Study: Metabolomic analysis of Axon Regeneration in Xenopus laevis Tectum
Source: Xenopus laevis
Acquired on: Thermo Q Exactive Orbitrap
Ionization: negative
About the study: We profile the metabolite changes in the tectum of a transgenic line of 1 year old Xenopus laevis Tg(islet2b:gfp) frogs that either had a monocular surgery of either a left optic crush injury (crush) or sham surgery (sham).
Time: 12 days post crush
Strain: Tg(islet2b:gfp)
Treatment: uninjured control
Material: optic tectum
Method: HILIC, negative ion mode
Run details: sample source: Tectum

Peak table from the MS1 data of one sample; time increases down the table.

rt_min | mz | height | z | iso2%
2.38 | 111.019 | 4.2e3 | - | -
2.38 | 498.280 | 4.0e3 | - | -
2.44 | 181.036 | 1.3e4 | - | -
2.44 | 247.749 | 4.6e3 | - | -
2.47 | 245.752 | 4.4e4 | - | -
2.47 | 220.814 | 1.2e4 | - | -
2.47 | 258.985 | 1.0e4 | - | -
2.47 | 362.970 | 4.6e3 | - | -
2.47 | 160.838 | 4.0e3 | - | -
2.49 | 84.950 | 6.9e4 | - | -
2.49 | 139.001 | 6.8e4 | - | -
2.49 | 244.985 | 6.5e4 | - | -
2.49 | 186.103 | 6.3e4 | - | -
2.49 | 200.119 | 5.7e4 | - | -
2.49 | 257.819 | 4.2e4 | - | -
2.49 | 254.012 | 4.1e4 | - | -
2.49 | 252.014 | 3.9e4 | - | -
2.49 | 391.189 | 3.8e4 | - | -
2.49 | 134.046 | 3.7e4 | - | -
2.49 | 381.160 | 3.3e4 | 1 | -
2.49 | 386.075 | 3.0e4 | 1 | -
2.49 | 78.918 | 3.0e4 | - | -
2.49 | 80.916 | 2.8e4 | - | -
2.49 | 194.988 | 2.7e4 | - | -
2.49 | 345.184 | 2.4e4 | 1 | -
2.49 | 170.023 | 2.3e4 | - | -
2.49 | 168.989 | 1.9e4 | - | -
2.49 | 105.959 | 1.7e4 | - | -
2.49 | 260.141 | 1.6e4 | - | -
2.49 | 232.109 | 1.5e4 | - | -
2.49 | 118.004 | 1.4e4 | - | -
2.49 | 231.071 | 1.3e4 | - | -
2.49 | 250.112 | 1.2e4 | - | -
2.49 | 298.943 | 1.2e4 | - | -
2.49 | 246.125 | 1.2e4 | - | -
2.49 | 237.765 | 1.2e4 | - | -
2.49 | 218.817 | 9.6e3 | - | -
2.49 | 286.090 | 8.7e3 | - | -
2.49 | 190.004 | 8.3e3 | - | -
2.49 | 121.003 | 6.5e3 | - | -
2.49 | 110.999 | 6.5e3 | - | -
2.49 | 180.989 | 6.2e3 | - | -
2.49 | 88.003 | 6.1e3 | - | -
2.49 | 115.003 | 5.8e3 | - | -
2.49 | 318.087 | 5.5e3 | - | -
2.49 | 789.413 | 4.5e3 | - | -
2.49 | 270.065 | 4.3e3 | - | -
2.51 | 344.979 | 2.4e4 | 1 | -
2.51 | 259.001 | 5.8e3 | - | -
2.52 | 173.084 | 3.4e4 | - | -
2.52 | 172.083 | 1.8e4 | - | -
2.52 | 156.056 | 9.1e3 | - | -
2.54 | 84.950 | 5.3e4 | - | -
2.54 | 181.036 | 4.4e4 | - | -
2.54 | 134.046 | 4.4e4 | - | -
2.54 | 255.822 | 4.0e4 | - | -
2.54 | 171.007 | 2.8e4 | - | -
2.54 | 135.970 | 2.6e4 | - | -
2.54 | 218.103 | 1.1e4 | - | -
2.54 | 173.004 | 8.8e3 | - | -
2.56 | 129.975 | 2.8e4 | - | -
2.56 | 248.961 | 2.6e4 | - | -
2.56 | 105.018 | 2.0e4 | - | -
2.56 | 172.867 | 1.8e4 | - | -
2.56 | 102.956 | 1.4e4 | - | -
2.56 | 316.948 | 1.3e4 | - | -
2.56 | 325.185 | 1.2e4 | - | -
2.56 | 311.169 | 1.2e4 | - | -
2.56 | 196.947 | 1.1e4 | - | -
2.56 | 146.965 | 1.1e4 | - | -
2.56 | 264.935 | 9.7e3 | - | -
2.56 | 271.006 | 6.5e3 | - | -
2.56 | 332.922 | 5.9e3 | - | -
2.56 | 87.716 | 5.8e3 | - | -
2.56 | 789.429 | 5.7e3 | - | -
2.56 | 89.023 | 5.4e3 | - | -
2.56 | 170.943 | 5.2e3 | - | -
2.56 | 255.016 | 4.7e3 | - | -
2.56 | 400.910 | 4.4e3 | - | -
2.56 | 75.007 | 4.0e3 | - | -
2.58 | 352.073 | 3.9e4 | - | -
2.58 | 148.952 | 2.0e4 | - | -
2.58 | 224.983 | 1.7e4 | - | -
2.58 | 262.976 | 8.8e3 | - | -
2.59 | 144.991 | 2.8e4 | - | -
2.59 | 208.987 | 9.6e3 | - | -
2.61 | 186.001 | 7.0e4 | - | -
2.61 | 187.860 | 6.6e4 | - | -
2.61 | 189.858 | 4.1e4 | - | -
2.61 | 123.901 | 1.2e4 | - | -
2.61 | 118.013 | 9.2e3 | - | -
2.61 | 138.859 | 7.9e3 | - | -
2.61 | 288.088 | 6.5e3 | - | -
2.61 | 142.896 | 6.0e3 | - | -
2.66 | 134.046 | 4.0e4 | - | -
2.66 | 173.084 | 3.1e4 | - | -
2.66 | 146.938 | 1.9e4 | - | -
2.66 | 173.004 | 1.4e4 | - | -
2.66 | 201.122 | 1.1e4 | - | -
2.66 | 190.054 | 9.6e3 | - | -
2.66 | 180.052 | 9.0e3 | - | -
2.66 | 114.016 | 8.2e3 | - | -
2.66 | 173.094 | 5.3e3 | - | -
2.66 | 121.003 | 5.2e3 | - | -
2.68 | 241.758 | 7.6e4 | - | -
2.68 | 239.760 | 5.6e4 | - | -
2.68 | 243.755 | 5.5e4 | - | -
2.68 | 82.971 | 5.3e4 | - | -
2.68 | 171.007 | 4.0e4 | - | -
2.68 | 173.084 | 3.5e4 | - | -
2.68 | 386.075 | 3.4e4 | - | -
2.68 | 218.103 | 2.5e4 | 1 | -
2.68 | 245.752 | 1.9e4 | - | -
2.68 | 194.988 | 1.8e4 | - | -
2.68 | 260.141 | 1.7e4 | - | -
2.68 | 156.056 | 1.3e4 | - | -
2.68 | 138.005 | 1.3e4 | - | -
2.68 | 105.959 | 1.0e4 | - | -
2.68 | 254.080 | 8.4e3 | - | -
2.68 | 197.802 | 7.5e3 | - | -
2.68 | 136.027 | 6.1e3 | - | -
2.68 | 188.897 | 5.7e3 | - | -
2.68 | 195.805 | 4.9e3 | - | -
2.68 | 172.110 | 4.4e3 | - | -
2.68 | 302.065 | 4.2e3 | - | -
2.68 | 327.024 | 4.2e3 | - | -
2.78 | 186.001 | 3.5e4 | 1 | -
2.78 | 164.004 | 3.4e4 | - | -
2.78 | 196.811 | 2.4e4 | - | -
2.78 | 156.056 | 1.3e4 | - | -
2.78 | 236.096 | 9.6e3 | - | -
2.78 | 270.065 | 6.2e3 | - | -
2.80 | 68.994 | 7.7e4 | - | -
2.80 | 257.819 | 7.4e4 | - | -
2.80 | 328.128 | 7.3e4 | 1 | -
2.80 | 189.858 | 7.1e4 | - | -
2.80 | 136.862 | 6.0e4 | - | -
2.80 | 170.870 | 5.9e4 | - | -
2.80 | 128.959 | 5.7e4 | - | -
2.80 | 139.001 | 5.6e4 | - | -
2.80 | 137.008 | 5.0e4 | - | -
2.80 | 146.938 | 4.9e4 | - | -
2.80 | 300.097 | 4.6e4 | 1 | -
2.80 | 171.007 | 4.4e4 | - | -
2.80 | 135.970 | 4.1e4 | - | -
2.80 | 314.113 | 4.0e4 | - | -
2.80 | 191.000 | 3.6e4 | - | -
2.80 | 178.815 | 3.3e4 | - | -
2.80 | 134.046 | 3.1e4 | - | -
2.80 | 172.867 | 3.1e4 | - | -
2.80 | 252.014 | 2.9e4 | 1 | -
2.80 | 158.846 | 2.9e4 | - | -
2.80 | 231.932 | 2.8e4 | - | -
2.80 | 189.931 | 2.7e4 | - | -
2.80 | 176.817 | 2.7e4 | - | -
2.80 | 136.861 | 2.3e4 | - | -
2.80 | 129.975 | 2.2e4 | - | -
2.80 | 204.791 | 2.2e4 | - | -
2.80 | 206.789 | 2.1e4 | - | -
2.80 | 206.012 | 2.1e4 | - | -
2.80 | 287.078 | 2.0e4 | 1 | -
2.80 | 182.896 | 1.9e4 | - | -
2.80 | 136.909 | 1.8e4 | - | -
2.80 | 235.926 | 1.7e4 | - | -
2.80 | 105.018 | 1.7e4 | - | -
2.80 | 211.065 | 1.7e4 | - | -
2.80 | 114.989 | 1.7e4 | - | -
2.80 | 136.034 | 1.6e4 | - | -
2.80 | 383.157 | 1.5e4 | - | -
2.80 | 250.112 | 1.5e4 | - | -
2.80 | 124.923 | 1.5e4 | - | -
2.80 | 155.873 | 1.4e4 | - | -
2.80 | 126.921 | 1.4e4 | - | -
2.80 | 173.004 | 1.4e4 | - | -
2.80 | 418.081 | 1.4e4 | - | -
2.80 | 188.933 | 1.4e4 | - | -
2.80 | 126.880 | 1.4e4 | - | -
2.80 | 215.138 | 1.3e4 | - | -
2.80 | 105.959 | 1.3e4 | - | -
2.80 | 191.855 | 1.3e4 | - | -
2.80 | 159.994 | 1.2e4 | - | -
2.80 | 138.005 | 1.2e4 | - | -
2.80 | 118.013 | 1.2e4 | - | -
2.80 | 277.131 | 1.2e4 | - | -
2.80 | 214.880 | 1.2e4 | - | -
2.80 | 298.943 | 1.1e4 | - | -
2.80 | 123.901 | 1.1e4 | - | -
2.80 | 248.040 | 1.1e4 | - | -
2.80 | 222.830 | 9.8e3 | - | -
2.80 | 203.018 | 9.7e3 | - | -
2.80 | 207.918 | 9.5e3 | - | -
2.80 | 138.859 | 9.4e3 | - | -
2.80 | 102.956 | 9.4e3 | - | -
2.80 | 249.942 | 9.3e3 | - | -
2.80 | 245.947 | 9.2e3 | - | -
2.80 | 155.970 | 9.0e3 | - | -
2.80 | 179.902 | 9.0e3 | - | -
2.80 | 146.965 | 8.9e3 | - | -
2.80 | 196.947 | 8.9e3 | - | -
2.80 | 197.889 | 8.5e3 | - | -
2.80 | 263.115 | 8.0e3 | - | -
2.80 | 249.099 | 7.9e3 | - | -
2.80 | 265.851 | 7.9e3 | - | -
2.80 | 267.953 | 7.6e3 | - | -
2.80 | 224.827 | 7.4e3 | - | -
2.80 | 280.962 | 7.3e3 | - | -
2.80 | 185.865 | 7.2e3 | - | -
2.80 | 180.812 | 7.2e3 | - | -
2.80 | 204.944 | 7.1e3 | - | -
2.80 | 258.916 | 6.9e3 | - | -
2.80 | 254.080 | 6.9e3 | - | -
2.80 | 238.858 | 6.7e3 | - | -
2.80 | 119.946 | 6.6e3 | - | -
2.80 | 182.988 | 6.5e3 | - | -
2.80 | 157.862 | 6.5e3 | - | -
2.80 | 258.819 | 6.4e3 | - | -
2.80 | 172.093 | 6.4e3 | - | -
2.80 | 275.824 | 6.4e3 | - | -
2.80 | 261.813 | 6.1e3 | - | -
2.80 | 182.039 | 5.6e3 | - | -
2.80 | 225.897 | 5.4e3 | - | -
2.80 | 197.963 | 5.1e3 | - | -
2.80 | 232.930 | 5.1e3 | - | -
2.80 | 218.992 | 5.1e3 | - | -
2.80 | 332.097 | 5.0e3 | - | -
2.80 | 167.931 | 5.0e3 | - | -
2.80 | 209.061 | 4.9e3 | - | -
2.80 | 174.864 | 4.8e3 | - | -
2.80 | 289.068 | 4.8e3 | - | -
2.80 | 218.008 | 4.7e3 | - | -
2.80 | 169.873 | 4.7e3 | - | -
2.80 | 159.878 | 4.6e3 | - | -
2.80 | 233.808 | 4.6e3 | - | -
2.80 | 131.035 | 4.4e3 | - | -
2.80 | 253.827 | 4.3e3 | - | -
2.80 | 171.870 | 4.3e3 | - | -
2.80 | 256.822 | 4.2e3 | - | -
2.80 | 408.179 | 4.2e3 | - | -
2.80 | 281.099 | 4.1e3 | - | -
2.80 | 181.837 | 4.1e3 | - | -
2.80 | 285.708 | 4.0e3 | - | -
2.82 | 312.973 | 5.4e3 | - | -
2.84 | 84.950 | 6.7e4 | - | -
2.84 | 107.993 | 4.1e4 | - | -
2.84 | 180.972 | 3.8e4 | - | -
2.84 | 316.948 | 9.7e3 | - | -
2.84 | 384.936 | 6.3e3 | - | -
2.84 | 339.200 | 5.5e3 | - | -
2.84 | 88.003 | 5.0e3 | - | -
2.84 | 595.326 | 4.1e3 | - | -
2.85 | 173.084 | 3.8e4 | - | -
2.85 | 387.078 | 4.9e3 | - | -
2.85 | 195.804 | 4.0e3 | - | -
2.87 | 144.991 | 3.6e4 | - | -
2.87 | 294.982 | 1.4e4 | - | -
2.87 | 245.989 | 4.6e3 | - | -
2.89 | 205.839 | 7.0e4 | - | -
2.89 | 173.084 | 3.8e4 | - | -
2.89 | 236.087 | 3.3e4 | - | -
2.89 | 391.189 | 3.3e4 | 1 | -
2.89 | 164.004 | 2.6e4 | - | -
2.89 | 259.816 | 2.5e4 | - | -
2.89 | 248.961 | 2.5e4 | - | -
2.89 | 209.833 | 2.2e4 | - | -
2.89 | 194.988 | 2.1e4 | - | -
2.89 | 156.056 | 1.8e4 | - | -
2.89 | 232.109 | 1.8e4 | 1 | -
2.89 | 345.184 | 1.6e4 | 1 | -
2.89 | 246.125 | 1.5e4 | - | -
2.89 | 298.097 | 1.3e4 | - | -
2.89 | 228.994 | 1.3e4 | - | -
2.89 | 153.991 | 1.1e4 | - | -
2.89 | 594.323 | 1.1e4 | - | -
2.89 | 219.855 | 1.1e4 | - | -
2.89 | 118.004 | 1.1e4 | - | -
2.89 | 222.080 | 1.0e4 | - | -
2.89 | 321.103 | 9.7e3 | - | -
2.89 | 221.852 | 8.8e3 | - | -
2.89 | 284.081 | 8.4e3 | - | -
2.89 | 220.814 | 8.3e3 | - | -
2.89 | 110.999 | 7.9e3 | - | -
2.89 | 218.817 | 7.6e3 | - | -
2.89 | 162.902 | 7.5e3 | - | -
2.89 | 231.071 | 6.9e3 | - | -
2.89 | 128.932 | 6.1e3 | - | -
2.89 | 135.019 | 6.0e3 | - | -
2.89 | 177.844 | 5.9e3 | - | -
2.89 | 264.136 | 5.8e3 | - | -
2.89 | 130.956 | 5.6e3 | - | -
2.89 | 161.849 | 5.5e3 | - | -
2.89 | 157.872 | 4.8e3 | - | -
2.89 | 245.793 | 4.7e3 | - | -
2.89 | 433.236 | 4.3e3 | - | -
2.89 | 238.093 | 4.2e3 | - | -
2.91 | 381.160 | 3.7e4 | - | -
2.91 | 219.090 | 5.7e3 | - | -
2.91 | 368.084 | 5.6e3 | - | -
2.96 | 352.073 | 3.6e4 | 1 | -
2.96 | 84.989 | 1.9e4 | - | -
2.96 | 224.982 | 1.6e4 | - | -
2.96 | 148.952 | 1.5e4 | - | -
2.96 | 248.973 | 5.6e3 | - | -
2.96 | 850.561 | 4.0e3 | - | -
3.03 | 128.959 | 7.4e4 | - | -
3.03 | 164.835 | 6.5e4 | - | -
3.03 | 187.860 | 6.4e4 | - | -
3.03 | 207.836 | 5.1e4 | - | -
3.03 | 186.001 | 4.6e4 | - | -
3.03 | 189.858 | 4.3e4 | - | -
3.03 | 180.899 | 3.9e4 | - | -
3.03 | 170.870 | 2.8e4 | - | -
3.03 | 118.014 | 1.9e4 | - | -
3.03 | 189.931 | 1.8e4 | - | -
3.03 | 172.867 | 1.8e4 | - | -
3.03 | 135.970 | 1.7e4 | - | -
3.03 | 178.815 | 1.6e4 | - | -
3.03 | 146.938 | 1.4e4 | - | -
3.03 | 176.817 | 1.4e4 | - | -
3.03 | 182.896 | 1.2e4 | - | -
3.03 | 160.843 | 1.2e4 | - | -
3.03 | 124.923 | 1.1e4 | - | -
3.03 | 126.921 | 1.0e4 | - | -
3.03 | 130.956 | 1.0e4 | - | -
3.03 | 171.007 | 9.3e3 | - | -
3.03 | 78.918 | 7.7e3 | - | -
3.03 | 188.933 | 7.1e3 | - | -
3.03 | 214.880 | 7.1e3 | - | -
3.03 | 204.791 | 6.8e3 | - | -
3.03 | 155.970 | 6.5e3 | - | -
3.03 | 135.004 | 6.4e3 | - | -
3.03 | 218.103 | 6.2e3 | - | -
3.03 | 163.839 | 6.1e3 | - | -
3.03 | 75.007 | 6.1e3 | - | -
3.03 | 179.902 | 6.0e3 | - | -
3.03 | 191.855 | 5.9e3 | - | -
3.03 | 138.859 | 5.8e3 | - | -
3.03 | 267.953 | 5.7e3 | - | -
3.03 | 206.789 | 5.4e3 | - | -
3.03 | 125.899 | 4.4e3 | - | -
3.03 | 142.896 | 4.2e3 | - | -
3.03 | 258.916 | 4.0e3 | - | -
3.05 | 144.991 | 2.6e4 | - | -
3.05 | 196.811 | 1.2e4 | - | -
3.05 | 245.752 | 5.0e3 | - | -
3.05 | 288.088 | 4.9e3 | - | -
3.06 | 212.979 | 7.2e4 | - | -
3.08 | 135.030 | 6.7e4 | - | -
3.08 | 205.839 | 4.7e4 | - | -
3.08 | 257.819 | 3.8e4 | - | -
3.08 | 255.822 | 3.5e4 | - | -
3.08 | 139.001 | 2.1e4 | - | -
3.08 | 300.097 | 2.0e4 | - | -
3.08 | 197.031 | 1.7e4 | - | -
3.08 | 137.008 | 1.6e4 | - | -
3.08 | 248.961 | 1.5e4 | - | -
3.08 | 156.056 | 1.5e4 | - | -
3.08 | 259.816 | 1.5e4 | - | -
3.08 | 209.833 | 1.4e4 | - | -
3.08 | 158.846 | 1.3e4 | - | -
3.08 | 206.012 | 8.6e3 | - | -
3.08 | 316.948 | 7.4e3 | - | -
3.08 | 222.830 | 7.2e3 | - | -
3.08 | 166.832 | 6.8e3 | - | -
3.08 | 218.817 | 6.6e3 | - | -
3.08 | 221.852 | 5.7e3 | - | -
3.08 | 264.935 | 5.5e3 | - | -
3.08 | 177.844 | 4.5e3 | - | -
3.08 | 136.909 | 4.2e3 | - | -
3.10 | 84.950 | 6.5e4 | - | -
3.10 | 193.815 | 6.4e4 | - | -
3.10 | 173.084 | 5.1e4 | - | -
3.10 | 134.865 | 4.8e4 | - | -
3.10 | 391.189 | 3.9e4 | - | -
3.10 | 172.084 | 3.6e4 | - | -
3.10 | 128.959 | 2.8e4 | - | -
3.10 | 180.972 | 2.6e4 | - | -
3.10 | 345.183 | 2.0e4 | - | -
3.10 | 134.046 | 1.9e4 | - | -
3.10 | 91.002 | 1.9e4 | - | -
3.10 | 181.036 | 1.7e4 | - | -
3.10 | 164.004 | 1.6e4 | - | -
3.10 | 105.018 | 1.2e4 | - | -
3.10 | 384.936 | 5.6e3 | - | -
3.10 | 311.169 | 5.4e3 | - | -
3.10 | 332.097 | 4.0e3 | - | -
3.12 | 193.815 | 3.9e4 | - | -
3.13 | 112.987 | 1.6e4 | - | -
3.13 | 139.001 | 1.6e4 | - | -
3.22 | 135.030 | 4.4e4 | - | -
3.22 | 186.001 | 1.9e4 | - | -
3.22 | 214.021 | 1.6e4 | - | -
3.22 | 134.046 | 1.3e4 | - | -
3.24 | 160.841 | 7.7e4 | - | -
3.24 | 173.084 | 4.3e4 | - | -
3.24 | 234.987 | 2.7e4 | 1 | 32
3.24 | 185.022 | 9.2e3 | - | -
3.24 | 245.947 | 6.5e3 | - | -
3.31 | 107.993 | 1.9e4 | - | -
3.33 | 84.950 | 6.9e4 | - | -
3.33 | 173.085 | 6.1e4 | - | -
